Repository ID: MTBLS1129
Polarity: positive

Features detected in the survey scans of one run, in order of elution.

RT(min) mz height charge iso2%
3.33 906.187 6.2e3 - -
3.33 725.032 5.5e3 - -
3.33 849.960 5.1e3 - -
3.33 952.522 4.9e3 - -
3.33 848.358 4.8e3 - -
3.33 693.555 4.8e3 - -
3.33 850.062 4.0e3 - -
3.33 944.405 3.6e3 - -
3.33 870.012 3.5e3 - -
3.33 369.146 3.3e3 - -
3.33 713.835 3.2e3 3 -
3.33 803.067 3.0e3 - -
3.33 939.736 1.9e4 - -
3.33 846.368 1.7e4 - -
3.33 939.622 1.2e4 - -
3.33 651.286 1.1e4 - -
3.33 247.083 1.1e4 - -
3.33 830.677 1.1e4 - -
3.33 664.611 9.6e3 - -
3.33 714.727 8.0e3 - -
3.33 906.099 7.3e3 - -
3.33 940.407 6.7e3 - -
3.33 712.368 6.5e3 - -
3.33 849.862 5.4e3 - -
3.33 996.507 5.3e3 - -
3.33 952.632 5.0e3 - -
3.33 944.067 4.9e3 - -
3.33 906.283 4.6e3 - -
3.33 996.711 4.5e3 - -
3.33 772.875 3.6e3 - -
3.33 942.520 3.2e3 - -
3.33 848.465 3.1e3 - -
3.33 987.727 3.0e3 - -
3.33 952.858 3.0e3 - -
3.33 987.475 2.9e3 2 -
3.34 651.132 2.2e4 - -
3.34 939.847 2.2e4 - -
3.34 705.560 1.5e4 - -
3.34 769.610 1.4e4 - -
3.34 779.612 8.5e3 - -
